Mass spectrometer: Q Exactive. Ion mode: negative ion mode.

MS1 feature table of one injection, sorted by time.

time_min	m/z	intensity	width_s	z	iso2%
14.81	116.929	4.9e5	70	-	-
14.84	122.968	9.9e4	57	-	-
14.92	96.970	2.6e5	12	-	-
14.94	101.025	4.3e5	11	-	-
14.94	128.036	3.8e5	12	-	-
15.00	254.982	5.0e5	16	1	-
15.00	299.005	4.4e4	34	-	-
15.18	173.010	5.4e5	12	-	-
15.18	111.009	4.8e5	25	-	-
15.18	173.958	8.7e4	213	-	-
15.20	101.025	4.3e5	17	-	-
15.23	258.921	1.0e5	290	-	-
15.23	174.955	5.0e4	199	-	-
15.28	134.048	4.7e4	23	-	-
15.31	194.940	4.2e4	174	-	-
15.33	128.036	3.6e5	14	-	-
15.36	121.030	2.0e5	12	-	-
15.44	173.010	5.4e5	79	-	-
15.44	147.030	4.2e5	199	-	-
15.44	128.036	3.8e5	6	-	-
15.44	76.970	1.7e5	28	-	-
15.49	198.955	7.3e4	335	-	-
15.59	238.892	5.9e4	19	-	-
15.67	111.009	4.7e5	26	-	-
15.67	128.036	3.4e5	11	-	-
15.72	137.941	4.5e4	342	-	-
15.77	101.025	4.4e5	23	-	-
15.80	74.994	4.1e4	19	-	-
15.82	135.945	1.0e5	358	-	-
15.85	96.970	2.5e5	172	-	-
15.85	94.993	9.4e4	127	-	-
15.85	406.904	7.1e4	197	-	-
15.95	298.914	5.8e4	199	-	-
15.98	76.970	1.6e5	20	-	-
16.08	76.970	1.5e5	20	-	-
16.08	220.937	4.1e4	212	-	-
16.16	117.020	5.8e5	16	-	-
16.16	101.025	4.3e5	28	-	-
16.16	232.925	1.5e5	149	-	-
16.24	145.015	2.4e5	9	-	-
16.37	145.015	2.3e5	22	-	-
16.39	140.966	6.4e4	224	-	-
16.45	117.020	5.8e5	9	-	-
16.45	128.036	3.0e5	8	-	-
16.47	156.944	6.5e4	227	-	-
16.60	121.030	1.9e5	71	-	-
16.63	237.872	4.7e4	124	-	-
16.65	128.036	3.0e5	6	-	-
16.68	110.025	2.8e5	47	-	-
16.76	132.868	5.2e4	28	-	-
16.78	320.897	4.7e4	210	-	-
16.81	101.025	4.3e5	53	-	-
16.81	145.015	2.4e5	25	-	-
16.83	350.862	8.3e4	62	-	-
16.83	238.871	5.0e4	130	-	-
16.86	76.970	1.6e5	34	-	-
17.12	117.020	5.7e5	14	-	-
17.12	128.036	3.0e5	8	-	-
17.12	250.948	1.0e5	166	-	-
17.14	240.871	7.0e4	127	-	-
17.14	234.873	4.2e4	118	-	-
17.16	328.926	1.2e5	202	-	-
17.25	128.036	3.0e5	8	-	-
17.27	161.010	3.6e5	25	-	-
17.33	117.020	5.8e5	14	-	-
17.33	101.025	4.0e5	12	-	-
17.38	96.978	5.8e4	8	-	-
17.40	128.036	3.1e5	11	-	-
17.40	110.025	2.6e5	28	-	-
17.46	76.970	1.3e5	6	-	-
17.48	145.015	1.7e5	23	-	-
17.53	117.020	5.5e5	5	-	-
17.56	128.036	2.9e5	6	-	-
17.58	90.972	6.4e4	361	-	-
17.64	76.970	1.4e5	9	-	-
17.64	154.960	4.2e4	135	-	-
17.66	110.025	2.6e5	11	-	-
17.71	254.920	7.3e4	105	-	-
17.71	172.971	6.8e4	141	-	-
17.77	272.884	5.0e5	89	-	-
17.77	195.906	3.7e5	101	-	-
17.77	196.904	8.3e4	103	-	-
17.79	128.036	3.0e5	6	-	-
17.79	314.887	7.1e4	174	-	-
17.82	76.970	1.5e5	14	-	-
17.84	354.880	4.3e4	42	-	-
17.87	86.025	6.8e4	263	-	-
17.94	273.884	8.7e4	11	-	-
17.95	99.009	5.4e5	12	-	-
17.95	192.912	9.9e4	93	-	-
17.95	376.862	4.1e4	50	-	-
17.97	246.930	6.7e4	103	1	-
17.97	180.959	9.1e4	216	-	-
17.97	204.914	6.9e4	218	-	-
18.00	162.961	4.1e5	30	-	-
18.00	94.993	1.7e5	145	-	-
18.00	290.946	1.1e5	40	-	-
18.05	244.906	6.3e4	45	-	-
18.05	310.878	5.9e4	31	-	-
18.05	416.843	4.9e4	11	-	-
18.05	350.871	4.9e4	9	-	-
18.08	303.903	4.6e4	4	-	-
18.10	166.958	2.9e5	6	-	-
18.10	117.929	2.2e5	88	-	-
18.10	114.934	9.0e4	90	-	-
18.10	356.886	5.4e4	6	-	-
18.10	375.871	4.9e4	6	-	-
18.13	101.025	4.4e5	64	-	-
18.13	121.030	1.9e5	112	-	-
18.13	120.973	6.6e4	59	-	-
18.13	118.927	5.8e4	87	-	-
18.13	87.045	5.0e4	35	-	-
18.15	144.976	5.5e5	6	-	-
18.15	131.035	1.0e5	64	-	-
18.15	845.232	4.4e4	8	-	-
18.15	760.756	4.3e4	6	-	-
18.18	838.398	6.9e4	8	3	-
18.18	873.718	4.6e4	6	-	-
18.20	105.936	7.3e4	122	-	-
18.20	100.989	4.9e4	6	-	-
18.20	896.043	4.1e4	6	-	-
18.23	232.925	6.9e4	7	-	-
18.23	122.931	6.3e4	10	-	-
18.23	138.911	4.5e4	8	-	-
18.25	123.003	1.1e5	7	-	-
18.25	754.423	8.2e4	10	-	-
18.25	162.904	7.8e4	10	-	-
18.25	129.092	6.3e4	401	-	-
18.25	101.012	5.9e4	9	-	-
18.25	860.723	5.2e4	7	-	-
18.25	134.986	4.8e4	11	-	-
18.27	294.765	4.5e4	7	-	-
18.28	719.100	8.5e4	4	-	-
18.28	79.865	8.0e4	9	-	-
18.28	107.934	4.4e4	14	-	-
18.30	306.922	7.4e4	14	-	-
18.30	860.387	1.4e5	4	-	-
18.30	244.906	4.7e4	9	-	-
18.33	122.971	3.5e5	7	-	-
18.33	124.972	3.1e5	9	-	-
18.33	123.902	9.9e4	27	-	-
18.33	139.000	9.3e4	15	-	-
18.33	303.903	9.2e4	4	-	-
18.33	478.858	9.0e4	4	-	-
18.33	355.902	7.8e4	6	-	-
18.35	228.923	3.8e5	7	-	-
18.35	180.927	3.3e5	34	-	-
18.35	122.932	1.8e5	10	-	-
18.35	898.211	1.7e5	7	-	-
18.35	188.871	1.5e5	9	-	-
18.35	817.403	1.2e5	6	-	-
18.35	140.934	1.0e5	9	-	-
18.35	96.978	9.4e4	54	-	-
18.35	367.859	8.8e4	7	-	-
18.35	395.897	7.1e4	4	-	-
18.35	228.970	7.1e4	6	-	-
18.35	601.807	5.2e4	3	-	-
18.37	315.903	7.6e4	6	-	-
18.38	79.865	2.6e5	9	-	-
18.38	228.841	2.4e5	7	-	-
18.38	951.196	1.8e5	7	-	-
18.38	103.414	1.7e5	9	-	-
18.38	76.200	1.3e5	6	-	-
18.38	400.657	1.3e5	7	-	-
18.38	115.077	9.6e4	429	-	-
18.38	271.938	9.0e4	4	-	-
18.38	412.887	8.4e4	7	-	-
18.38	166.901	7.8e4	7	-	-
18.38	121.959	6.8e4	7	-	-
18.38	614.304	6.3e4	9	-	-
18.38	523.868	6.2e4	10	-	-
18.38	72.535	6.2e4	6	-	-
18.38	509.842	6.1e4	25	-	-
18.38	268.910	5.7e4	7	-	-
18.40	401.077	1.2e5	4	-	-
18.40	641.779	8.3e4	7	-	-
18.40	162.966	4.0e5	15	-	-
18.40	246.898	3.3e5	27	-	-
18.40	182.924	1.6e5	17	-	-
18.40	82.087	1.2e5	7	-	-
18.40	400.912	9.5e4	6	-	-
18.40	205.966	8.8e4	6	-	-
18.40	469.851	7.9e4	4	-	-
18.40	93.861	6.8e4	9	-	-
18.42	400.650	9.4e4	6	-	-
18.42	269.041	5.3e4	3	-	-
18.42	162.967	4.5e5	13	-	-
18.42	966.018	2.9e5	13	-	-
18.42	163.015	2.7e5	7	-	-
18.42	860.388	2.4e5	6	-	-
18.42	228.837	1.5e5	3	-	-
18.42	311.939	1.4e5	7	-	-
18.42	85.752	1.2e5	6	-	-
18.42	506.872	1.0e5	6	-	-
18.42	687.284	1.0e5	6	-	-
18.42	288.888	9.1e4	20	-	-
18.42	135.945	8.5e4	9	-	-
18.42	228.951	7.5e4	6	-	-
18.45	256.927	4.9e5	25	-	-
18.45	759.767	3.3e5	17	-	-
18.45	185.977	3.3e5	34	-	-
18.45	548.830	2.8e5	26	-	-
18.45	726.781	2.6e5	13	-	-
18.45	150.963	2.2e5	35	-	-
18.45	73.978	2.1e5	10	-	-
18.45	673.800	2.1e5	20	-	-
18.45	294.918	1.9e5	29	-	-
18.45	335.399	1.7e5	13	-	-
18.45	909.716	1.3e5	10	-	-
18.45	400.834	1.3e5	27	-	-
18.45	116.963	1.0e5	13	-	-
18.45	483.875	1.0e5	19	-	-
18.45	83.726	9.9e4	28	-	-
18.45	336.892	8.8e4	9	-	-
18.45	409.386	8.7e4	8	-	-
18.45	481.888	7.5e4	12	-	-
18.45	387.879	7.1e4	22	-	-
18.47	527.330	1.5e5	17	-	-
18.47	296.920	4.4e5	25	-	-
18.47	653.799	3.3e5	22	-	-
18.47	228.941	3.2e5	7	-	-
18.47	162.906	3.0e5	15	-	-
18.47	838.397	2.7e5	12	-	-
18.47	803.074	2.7e5	12	-	-
18.47	165.974	2.7e5	22	-	-
18.47	692.787	2.5e5	20	-	-
18.47	931.196	2.4e5	19	-	-
18.47	82.087	1.8e5	10	-	-
18.47	134.973	1.7e5	38	-	-
18.47	354.860	1.5e5	7	-	-
18.47	375.871	1.4e5	5	-	-
18.47	356.905	1.4e5	5	-	-
18.47	417.903	1.3e5	14	-	-
18.47	420.865	1.1e5	24	-	-
18.47	645.294	9.1e4	7	-	-
18.47	498.820	8.1e4	17	-	-
18.47	350.931	8.0e4	26	-	-
18.47	360.895	7.0e4	10	-	-
18.47	394.853	6.0e4	13	-	-
18.49	440.621	5.0e4	7	-	-
18.50	560.318	5.4e5	22	2	-
18.50	825.065	4.2e5	13	-	-
18.50	362.892	3.8e5	25	-	-
18.50	286.891	3.4e5	25	-	-
18.50	99.007	3.2e5	28	-	-
18.50	147.963	3.1e5	23	-	-
18.50	790.078	3.0e5	15	-	-
18.50	878.216	2.9e5	23	2	-
18.50	352.863	2.7e5	26	-	-
18.50	590.817	2.4e5	14	-	-
18.50	951.196	2.3e5	16	2	-
18.50	76.200	1.9e5	10	-	-
18.50	191.951	1.8e5	22	-	-
18.50	70.313	1.8e5	16	-	-
18.50	156.955	1.8e5	29	-	-
18.50	91.638	1.6e5	23	-	-
18.50	334.737	1.6e5	13	-	-
18.50	294.882	1.5e5	22	-	-
18.50	163.994	1.5e5	28	-	-
18.50	87.974	1.2e5	12	-	-
18.50	100.219	1.1e5	28	-	-
18.50	574.822	1.1e5	13	-	-
18.50	667.286	1.1e5	16	-	-
18.50	506.794	1.0e5	16	-	-
18.50	383.890	1.0e5	22	-	-
18.50	73.728	1.0e5	28	-	-
18.50	586.820	7.7e4	13	-	-
18.50	347.717	6.8e4	6	-	-
18.50	262.919	6.6e4	6	-	-
18.50	335.911	6.4e4	6	-	-
18.50	367.698	5.7e4	6	-	-
18.52	408.884	4.0e5	20	-	-
18.52	401.084	1.8e5	13	-	-
18.52	456.895	9.4e4	9	-	-
18.52	190.955	5.4e5	31	-	-
18.52	91.640	4.8e5	23	-	-
18.52	845.232	4.5e5	20	-	-
18.52	123.971	4.2e5	37	-	-
18.52	754.423	4.0e5	16	-	-
18.52	124.972	4.0e5	26	-	-
18.52	343.897	3.9e5	22	-	-
18.52	227.948	3.7e5	16	-	-
18.52	237.933	3.4e5	20	-	-
18.52	465.857	3.3e5	25	-	-
18.52	898.212	2.9e5	12	-	-
18.52	706.784	2.8e5	17	-	-
18.52	719.100	2.8e5	6	-	-
18.52	825.398	2.5e5	13	-	-
18.52	73.978	2.3e5	9	-	-
18.52	82.973	2.2e5	9	-	-
18.52	768.088	2.1e5	10	-	-
18.52	123.004	2.0e5	17	-	-
18.52	779.765	2.0e5	6	-	-
18.52	648.121	2.0e5	10	-	-
18.52	505.849	2.0e5	13	-	-
18.52	355.902	1.8e5	10	-	-
18.52	655.292	1.7e5	9	-	-
18.52	363.887	1.7e5	22	-	-
18.52	369.387	1.7e5	4	-	-
18.52	449.862	1.5e5	19	-	-
18.52	85.752	1.4e5	9	-	-
18.52	139.000	1.3e5	17	-	-
18.52	146.987	1.2e5	9	-	-
18.52	143.108	1.2e5	12	-	-
18.52	225.969	1.2e5	4	-	-
18.52	305.920	1.1e5	6	-	-
18.52	390.924	1.0e5	15	-	-
18.52	72.535	9.6e4	12	-	-
18.52	101.013	9.4e4	19	-	-
18.52	167.015	8.4e4	9	-	-
18.52	441.107	7.7e4	6	-	-
18.52	469.851	7.5e4	9	-	-
18.54	522.864	4.9e5	25	-	-
18.54	392.856	1.6e5	25	-	-
18.54	458.828	1.2e5	20	-	-
18.54	628.831	1.2e5	23	-	-
18.55	547.828	5.3e5	26	-	-
18.55	707.774	3.6e5	7	-	-
18.55	760.759	3.5e5	19	-	-
18.55	944.029	3.1e5	10	-	-
18.55	979.349	2.5e5	7	-	-
18.55	803.409	2.3e5	25	-	-
18.55	838.733	2.1e5	15	-	-
18.55	601.807	1.7e5	7	-	-
18.55	527.831	1.2e5	9	-	-
18.55	322.889	1.1e5	7	-	-
18.55	571.823	7.8e4	7	-	-
18.55	547.326	6.6e4	13	-	-
18.55	394.853	6.2e4	15	-	-
18.57	696.775	4.3e5	19	-	-
18.57	508.836	4.6e5	24	-	-
18.57	866.724	4.2e5	10	-	-
18.57	294.890	3.9e5	10	-	-
18.57	400.842	3.9e5	28	-	-
18.57	388.888	3.9e5	3	-	-
18.57	580.314	3.8e5	19	-	-
18.57	269.928	3.4e5	29	-	-
18.57	683.779	2.9e5	16	3	-
18.57	229.025	2.7e5	16	-	-
18.57	402.885	2.5e5	24	-	-
18.57	468.856	2.3e5	22	-	-
18.57	567.833	2.1e5	17	-	-
18.57	454.352	2.0e5	22	2	-
18.57	860.388	2.0e5	9	-	-
18.57	813.740	1.9e5	19	-	-
18.57	295.040	1.8e5	16	-	-
18.57	244.964	1.8e5	12	-	-
18.57	100.002	1.8e5	25	-	-
18.57	600.818	1.4e5	9	-	-
18.57	271.938	1.3e5	10	-	-
18.57	372.894	1.2e5	11	-	-
18.57	334.870	1.1e5	9	-	-
18.57	367.859	1.1e5	16	-	-
18.57	166.055	1.0e5	7	-	-
18.57	646.792	8.8e4	20	-	-
18.57	293.177	8.7e4	8	-	-
18.57	400.826	8.4e4	17	-	-
18.57	507.334	7.6e4	10	-	-
18.57	643.800	7.4e4	8	-	-
18.57	113.036	7.1e4	6	-	-
18.57	248.974	6.2e4	4	-	-
18.57	564.795	5.8e4	6	-	-
18.57	348.058	5.6e4	4	-	-
18.57	352.947	5.6e4	10	-	-
18.57	356.886	5.5e4	6	-	-
18.59	555.828	4.4e4	6	-	-
18.59	895.375	4.8e5	23	-	-
18.59	228.923	4.0e5	10	-	-
18.59	188.931	3.4e5	9	-	-
18.59	767.754	3.0e5	20	-	-
18.59	845.732	2.7e5	23	-	-
18.59	789.744	2.6e5	20	-	-
18.59	865.732	1.8e5	22	-	-
18.59	402.373	1.5e5	13	-	-
18.59	661.452	1.3e5	4	-	-
18.59	400.904	1.1e5	17	-	-
18.59	674.301	8.3e4	4	-	-
18.59	294.877	7.8e4	10	-	-
18.61	400.891	1.7e5	29	-	-
18.62	162.953	5.2e5	25	-	-
18.62	294.887	4.1e5	29	-	-
18.62	309.952	3.9e5	25	-	-
18.62	203.987	3.5e5	37	-	-
18.62	588.837	3.1e5	21	-	-
18.62	162.905	3.1e5	7	-	-
18.62	620.816	2.9e5	13	-	-
18.62	228.841	2.7e5	7	-	-
18.62	378.887	2.5e5	15	-	-
18.62	932.700	2.5e5	25	-	-
18.62	489.854	2.2e5	6	-	-
18.62	812.750	1.9e5	17	-	-
18.62	719.433	1.9e5	7	-	-
18.62	400.658	1.8e5	5	-	-
18.62	122.932	1.7e5	16	-	-
18.62	257.922	1.7e5	15	-	-
18.62	188.871	1.6e5	9	-	-
18.62	754.757	1.6e5	12	-	-
18.62	375.924	1.6e5	4	-	-
18.62	76.200	1.6e5	6	-	-
18.62	248.896	1.6e5	3	-	-
